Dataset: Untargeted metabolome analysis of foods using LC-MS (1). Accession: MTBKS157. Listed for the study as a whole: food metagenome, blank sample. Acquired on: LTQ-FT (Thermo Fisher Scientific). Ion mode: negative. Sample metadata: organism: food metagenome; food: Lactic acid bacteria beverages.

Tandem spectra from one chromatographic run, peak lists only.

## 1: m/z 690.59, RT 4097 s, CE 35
msms = {
    387.24: 388,
    424.41: 298,
    455.26: 246,
    490.21: 621,
    537.81: 539,
    544.77: 311,
    623.11: 324,
    628.69: 673,
    643.96: 999,
    644.58: 392,
    646.99: 944,
    654.17: 504,
    673.10: 601,
    690.73: 465
}

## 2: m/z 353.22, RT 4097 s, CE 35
msms = {
    174.87: 21,
    215.08: 21,
    226.83: 23,
    240.15: 23,
    259.27: 83,
    281.14: 36,
    293.33: 22,
    297.40: 20,
    309.29: 124,
    315.06: 23,
    317.30: 34,
    325.46: 25,
    335.29: 999,
    337.42: 108
}

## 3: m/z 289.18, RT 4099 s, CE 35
msms = {
    271.19: 999,
    273.27: 38
}

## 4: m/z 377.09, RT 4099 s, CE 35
msms = {
    161.07: 74,
    214.98: 49,
    257.44: 32,
    292.94: 33,
    295.22: 30,
    316.91: 69,
    331.09: 85,
    333.07: 53,
    340.31: 81,
    341.14: 999,
    343.27: 34,
    348.97: 43,
    358.67: 181,
    359.36: 143
}

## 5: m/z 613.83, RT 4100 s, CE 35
msms = {
    209.87: 438,
    305.06: 278,
    469.28: 326,
    497.39: 782,
    517.88: 261,
    520.96: 389,
    551.54: 326,
    554.24: 391,
    567.18: 999,
    567.91: 311,
    572.00: 366,
    582.75: 317,
    595.30: 799,
    596.68: 562
}

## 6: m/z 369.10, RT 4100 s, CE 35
msms = {
    205.51: 22,
    259.16: 24,
    297.07: 66,
    301.14: 30,
    315.15: 53,
    323.20: 999,
    324.60: 46,
    325.39: 94,
    333.29: 23,
    334.10: 25,
    341.26: 65,
    350.31: 119,
    351.33: 452,
    364.54: 28
}

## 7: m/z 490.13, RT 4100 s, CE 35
msms = {
    288.88: 25,
    417.46: 28,
    443.92: 61,
    454.25: 999,
    471.79: 42,
    473.16: 27
}

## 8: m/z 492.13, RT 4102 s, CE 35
msms = {
    289.21: 38,
    305.28: 31,
    402.26: 36,
    403.78: 42,
    421.28: 38,
    445.38: 141,
    446.27: 129,
    448.15: 63,
    450.13: 40,
    454.32: 354,
    455.17: 109,
    456.24: 999,
    472.30: 44,
    474.12: 96
}

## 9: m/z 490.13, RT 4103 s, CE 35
msms = {
    328.13: 22,
    393.58: 25,
    415.02: 24,
    443.45: 59,
    444.40: 29,
    446.81: 29,
    452.14: 73,
    454.13: 999,
    455.23: 43,
    472.14: 93
}

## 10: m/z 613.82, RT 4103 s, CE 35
msms = {
    271.27: 364,
    300.86: 337,
    401.48: 297,
    442.24: 438,
    454.42: 283,
    517.18: 327,
    525.75: 429,
    540.01: 618,
    567.07: 418,
    567.96: 999,
    574.40: 495,
    577.59: 329,
    590.66: 606,
    595.27: 883
}

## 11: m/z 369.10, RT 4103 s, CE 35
msms = {
    245.27: 28,
    246.69: 29,
    255.13: 32,
    279.10: 22,
    307.47: 48,
    311.11: 34,
    313.16: 38,
    323.21: 999,
    325.17: 161,
    341.28: 25,
    350.31: 100,
    351.39: 417,
    353.33: 31,
    359.50: 25
}

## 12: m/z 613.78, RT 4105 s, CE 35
msms = {
    275.18: 253,
    317.06: 483,
    415.46: 356,
    427.65: 208,
    468.90: 209,
    493.74: 235,
    533.35: 232,
    537.23: 567,
    566.89: 413,
    569.21: 509,
    577.22: 240,
    595.33: 509,
    596.19: 999,
    605.15: 335
}

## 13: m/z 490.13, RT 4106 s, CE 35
msms = {
    161.14: 41,
    186.81: 31,
    327.99: 29,
    416.88: 37,
    418.33: 35,
    419.04: 30,
    443.61: 92,
    445.61: 27,
    451.07: 28,
    452.37: 61,
    454.26: 999,
    455.20: 57,
    472.28: 73,
    473.20: 62
}

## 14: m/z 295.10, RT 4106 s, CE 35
msms = {
    88.95: 276,
    101.04: 227,
    113.03: 411,
    142.83: 252,
    160.94: 448,
    175.20: 263,
    216.95: 166,
    235.01: 419,
    249.17: 552,
    251.16: 701,
    267.10: 290,
    276.27: 376,
    277.22: 999,
    279.74: 135
}

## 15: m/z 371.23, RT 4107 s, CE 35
msms = {
    285.23: 47,
    297.21: 51,
    299.31: 45,
    311.37: 59,
    312.22: 32,
    313.22: 69,
    325.34: 110,
    327.14: 65,
    330.34: 35,
    335.41: 62,
    336.29: 47,
    343.17: 41,
    353.36: 999,
    355.13: 43
}

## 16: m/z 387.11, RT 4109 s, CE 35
msms = {
    280.49: 24,
    303.04: 30,
    341.11: 999,
    342.35: 51,
    343.06: 54,
    346.06: 41,
    351.38: 119,
    369.48: 110
}

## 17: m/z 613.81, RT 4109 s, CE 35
msms = {
    298.98: 156,
    310.34: 116,
    345.94: 152,
    392.26: 357,
    433.28: 124,
    483.85: 234,
    510.35: 110,
    519.20: 110,
    524.15: 125,
    568.25: 455,
    569.16: 339,
    578.26: 174,
    586.77: 337,
    595.36: 999
}

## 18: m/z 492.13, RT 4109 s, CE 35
msms = {
    328.13: 25,
    401.53: 22,
    416.15: 37,
    420.49: 37,
    424.08: 29,
    433.41: 47,
    445.47: 153,
    446.91: 90,
    447.90: 46,
    454.26: 290,
    455.32: 164,
    456.32: 999,
    474.02: 70,
    474.85: 22
}

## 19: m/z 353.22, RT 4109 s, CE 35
msms = {
    241.37: 33,
    259.26: 69,
    260.21: 23,
    281.93: 25,
    291.18: 29,
    297.24: 47,
    307.13: 38,
    309.16: 44,
    311.31: 46,
    315.04: 53,
    317.35: 37,
    335.27: 999,
    336.06: 70,
    337.29: 140
}

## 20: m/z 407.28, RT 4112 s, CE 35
msms = {
    251.39: 129,
    289.28: 275,
    292.97: 199,
    310.92: 301,
    317.16: 86,
    325.23: 105,
    327.41: 143,
    343.39: 999,
    344.60: 93,
    345.39: 957,
    353.28: 235,
    361.25: 84,
    371.26: 223,
    389.28: 692
}

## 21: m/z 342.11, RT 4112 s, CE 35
msms = {
    113.95: 206,
    143.09: 99,
    145.23: 96,
    160.90: 165,
    178.97: 303,
    179.90: 362,
    183.23: 118,
    281.38: 188,
    297.40: 166,
    298.24: 119,
    305.23: 104,
    323.31: 999,
    324.36: 462,
    325.26: 133
}

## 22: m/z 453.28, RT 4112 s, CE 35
msms = {
    193.29: 31,
    200.79: 130,
    285.16: 26,
    317.03: 28,
    350.07: 30,
    351.19: 33,
    407.47: 999,
    409.35: 32,
    410.62: 30,
    416.06: 48,
    417.36: 36,
    418.38: 69,
    426.32: 49,
    434.94: 114
}

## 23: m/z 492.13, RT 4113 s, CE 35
msms = {
    344.28: 41,
    345.04: 33,
    355.26: 30,
    388.29: 31,
    395.33: 46,
    407.12: 69,
    445.32: 83,
    446.17: 97,
    454.15: 395,
    455.45: 285,
    456.21: 999,
    457.22: 29,
    473.39: 113,
    474.16: 77
}

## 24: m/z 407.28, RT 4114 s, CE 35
msms = {
    251.29: 114,
    289.35: 216,
    310.89: 183,
    325.26: 96,
    327.33: 139,
    343.31: 999,
    344.62: 92,
    345.35: 712,
    351.19: 37,
    353.23: 124,
    361.26: 56,
    362.90: 69,
    371.50: 114,
    389.33: 578
}

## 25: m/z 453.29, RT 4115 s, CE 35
msms = {
    200.84: 68,
    273.26: 25,
    284.34: 30,
    340.91: 22,
    383.21: 51,
    392.59: 30,
    399.55: 32,
    407.36: 999,
    409.42: 37,
    417.03: 72,
    425.35: 22,
    435.14: 59
}

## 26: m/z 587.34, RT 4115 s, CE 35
msms = {
    329.35: 38,
    407.48: 999,
    437.25: 23,
    509.32: 56,
    515.12: 38,
    541.09: 39,
    543.24: 38,
    551.45: 36,
    558.64: 23,
    568.92: 90
}

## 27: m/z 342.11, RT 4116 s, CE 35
msms = {
    113.04: 100,
    142.94: 142,
    161.98: 116,
    179.08: 345,
    180.17: 195,
    199.15: 72,
    298.15: 105,
    299.07: 82,
    306.35: 56,
    307.17: 60,
    323.29: 999,
    324.32: 444,
    325.43: 56,
    326.33: 146
}

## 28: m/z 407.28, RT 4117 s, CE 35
msms = {
    251.27: 99,
    289.35: 324,
    310.97: 158,
    325.38: 184,
    327.33: 179,
    341.36: 112,
    343.32: 999,
    344.50: 67,
    345.33: 952,
    346.19: 53,
    353.33: 287,
    361.12: 75,
    371.34: 173,
    389.37: 509
}

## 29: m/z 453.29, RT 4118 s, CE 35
msms = {
    200.89: 102,
    407.41: 999,
    415.13: 33,
    418.20: 31,
    426.21: 27,
    435.18: 33,
    439.27: 50
}

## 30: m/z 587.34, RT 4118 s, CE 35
msms = {
    179.19: 37,
    377.16: 25,
    407.52: 999,
    457.66: 29,
    523.37: 27,
    541.34: 94,
    551.41: 31,
    563.86: 66,
    569.14: 21
}

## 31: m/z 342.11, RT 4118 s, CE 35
msms = {
    143.10: 85,
    178.96: 282,
    179.90: 296,
    184.92: 117,
    280.55: 63,
    283.18: 87,
    285.09: 73,
    295.94: 81,
    297.33: 154,
    298.10: 171,
    323.27: 999,
    324.36: 317,
    325.29: 126,
    326.33: 78
}

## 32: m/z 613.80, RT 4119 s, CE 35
msms = {
    451.95: 140,
    523.25: 234,
    527.13: 163,
    540.59: 333,
    553.17: 429,
    564.75: 160,
    565.98: 135,
    567.45: 188,
    568.16: 126,
    575.39: 166,
    576.19: 401,
    577.07: 248,
    595.57: 999,
    596.38: 289
}

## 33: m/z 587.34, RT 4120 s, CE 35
msms = {
    258.16: 43,
    407.39: 999,
    446.10: 31,
    468.78: 52,
    497.24: 27,
    500.40: 32,
    503.08: 30,
    551.04: 55,
    569.54: 54
}

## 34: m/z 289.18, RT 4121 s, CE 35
msms = {
    245.06: 20,
    271.32: 999,
    273.24: 21
}

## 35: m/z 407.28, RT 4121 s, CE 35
msms = {
    251.31: 122,
    289.29: 224,
    290.43: 202,
    310.93: 177,
    311.92: 80,
    327.40: 118,
    328.38: 227,
    343.42: 545,
    344.40: 999,
    345.36: 623,
    346.34: 820,
    354.36: 216,
    372.22: 87,
    390.27: 332
}

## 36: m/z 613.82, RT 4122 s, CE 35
msms = {
    270.91: 401,
    332.10: 608,
    430.85: 330,
    524.76: 614,
    530.38: 429,
    536.61: 339,
    541.48: 664,
    566.16: 441,
    567.57: 726,
    569.49: 779,
    575.67: 480,
    584.60: 450,
    595.16: 837,
    596.21: 999
}

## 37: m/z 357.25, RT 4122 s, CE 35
msms = {
    199.22: 29,
    227.09: 31,
    238.51: 20,
    297.55: 24,
    299.28: 36,
    312.34: 31,
    313.23: 52,
    314.01: 30,
    315.34: 27,
    321.51: 63,
    323.28: 61,
    329.67: 33,
    339.29: 999,
    341.23: 284
}

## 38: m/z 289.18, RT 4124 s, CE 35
msms = {
    271.21: 999,
    273.16: 25
}

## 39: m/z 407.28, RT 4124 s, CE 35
msms = {
    289.34: 141,
    311.94: 111,
    313.04: 107,
    326.33: 112,
    342.55: 110,
    343.40: 441,
    344.45: 999,
    345.41: 679,
    346.41: 533,
    354.38: 182,
    371.46: 121,
    372.46: 142,
    389.21: 258,
    390.37: 308
}

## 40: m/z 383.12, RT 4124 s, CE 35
msms = {
    140.80: 25,
    160.89: 33,
    183.51: 24,
    213.26: 26,
    241.24: 28,
    287.48: 25,
    289.18: 36,
    292.79: 67,
    320.54: 28,
    323.10: 426,
    337.21: 122,
    339.06: 78,
    341.26: 999,
    365.17: 239
}

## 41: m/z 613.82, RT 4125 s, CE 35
msms = {
    383.15: 242,
    399.08: 222,
    407.28: 155,
    464.02: 251,
    475.35: 206,
    517.24: 306,
    520.83: 156,
    522.15: 473,
    523.83: 160,
    553.10: 256,
    568.24: 999,
    578.18: 239,
    595.28: 256,
    613.88: 277
}

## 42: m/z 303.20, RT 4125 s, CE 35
msms = {
    258.86: 30,
    267.81: 23,
    285.24: 999,
    287.18: 22
}

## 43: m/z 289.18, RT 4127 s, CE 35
msms = {
    271.21: 999,
    273.27: 32
}

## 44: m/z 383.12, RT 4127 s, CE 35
msms = {
    295.14: 66,
    321.38: 37,
    323.17: 344,
    329.26: 44,
    337.08: 134,
    337.92: 27,
    339.17: 115,
    341.20: 999,
    345.15: 32,
    352.93: 33,
    365.16: 208,
    365.93: 37,
    369.06: 27,
    370.80: 31
}

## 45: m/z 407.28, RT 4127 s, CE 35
msms = {
    290.27: 191,
    310.91: 147,
    326.18: 263,
    327.37: 256,
    328.39: 154,
    343.25: 453,
    344.34: 983,
    345.44: 387,
    346.42: 999,
    353.19: 162,
    354.32: 205,
    370.36: 177,
    372.25: 414,
    390.42: 617
}

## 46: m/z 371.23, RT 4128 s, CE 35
msms = {
    213.25: 22,
    227.15: 22,
    310.80: 22,
    312.93: 36,
    325.03: 68,
    327.23: 59,
    335.18: 71,
    336.28: 54,
    351.24: 23,
    353.29: 999,
    355.32: 77
}

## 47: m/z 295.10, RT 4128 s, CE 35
msms = {
    100.92: 122,
    112.93: 219,
    142.75: 111,
    160.97: 366,
    173.31: 179,
    181.22: 164,
    217.07: 141,
    225.31: 119,
    235.16: 168,
    249.00: 148,
    251.14: 843,
    259.16: 208,
    259.91: 358,
    277.12: 999
}

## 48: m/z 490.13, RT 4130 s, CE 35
msms = {
    360.00: 26,
    443.29: 25,
    452.39: 30,
    454.27: 999,
    455.34: 39,
    471.54: 25,
    472.24: 48
}

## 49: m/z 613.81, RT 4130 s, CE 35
msms = {
    318.02: 352,
    341.21: 227,
    439.49: 348,
    483.35: 226,
    492.43: 236,
    505.06: 246,
    539.41: 688,
    551.44: 339,
    567.72: 999,
    569.08: 231,
    576.34: 915,
    595.57: 688,
    596.44: 596,
    598.05: 832
}

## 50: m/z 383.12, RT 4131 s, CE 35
msms = {
    179.09: 73,
    289.07: 48,
    293.11: 50,
    321.22: 37,
    323.22: 436,
    337.10: 80,
    338.54: 77,
    339.42: 114,
    341.19: 999,
    345.08: 36,
    347.31: 71,
    348.12: 56,
    353.06: 40,
    365.33: 199
}

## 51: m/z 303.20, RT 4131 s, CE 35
msms = {
    256.71: 23,
    258.86: 35,
    267.05: 26,
    267.85: 29,
    285.19: 999,
    287.16: 35
}

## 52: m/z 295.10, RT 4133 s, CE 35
msms = {
    100.89: 237,
    123.16: 88,
    142.81: 105,
    151.30: 91,
    161.02: 246,
    174.96: 87,
    191.08: 95,
    227.12: 89,
    250.37: 121,
    251.29: 603,
    259.07: 103,
    267.20: 96,
    277.10: 999,
    279.11: 170
}

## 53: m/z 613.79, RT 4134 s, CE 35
msms = {
    259.26: 397,
    299.41: 599,
    343.04: 268,
    442.82: 294,
    450.83: 374,
    509.88: 261,
    511.24: 616,
    549.16: 431,
    555.19: 590,
    567.09: 999,
    568.14: 659,
    578.08: 443,
    595.15: 723,
    596.03: 306
}

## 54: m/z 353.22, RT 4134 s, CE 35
msms = {
    182.94: 61,
    209.11: 39,
    241.15: 49,
    248.94: 43,
    257.05: 32,
    259.35: 32,
    279.20: 23,
    293.28: 57,
    307.21: 65,
    309.21: 80,
    311.09: 32,
    317.15: 66,
    335.27: 999,
    337.36: 191
}

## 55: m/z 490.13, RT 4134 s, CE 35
msms = {
    443.55: 44,
    444.41: 45,
    445.50: 33,
    452.23: 33,
    454.19: 999,
    455.43: 27,
    467.91: 21,
    471.81: 53
}

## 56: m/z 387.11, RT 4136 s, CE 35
msms = {
    341.19: 999,
    343.11: 23,
    345.43: 24,
    351.27: 46,
    367.72: 25,
    368.67: 60,
    369.30: 143,
    371.19: 21,
    372.23: 37
}

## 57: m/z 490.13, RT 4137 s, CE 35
msms = {
    200.90: 22,
    417.15: 21,
    443.43: 55,
    448.93: 20,
    454.19: 999,
    455.39: 51,
    471.81: 52
}

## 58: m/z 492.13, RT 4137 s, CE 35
msms = {
    401.57: 21,
    412.38: 24,
    445.21: 110,
    446.48: 66,
    447.22: 50,
    454.18: 459,
    455.29: 134,
    456.34: 999,
    457.57: 34,
    474.14: 176
}

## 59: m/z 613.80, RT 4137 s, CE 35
msms = {
    314.29: 210,
    332.90: 290,
    432.47: 370,
    550.27: 605,
    552.66: 557,
    554.96: 434,
    556.44: 323,
    567.05: 999,
    567.90: 208,
    568.98: 970,
    575.10: 315,
    578.33: 237,
    595.05: 410,
    596.30: 921
}

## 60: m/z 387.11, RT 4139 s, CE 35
msms = {
    325.49: 40,
    341.14: 999,
    343.06: 38,
    344.96: 24,
    350.81: 26,
    351.96: 62,
    367.99: 29,
    369.21: 158
}
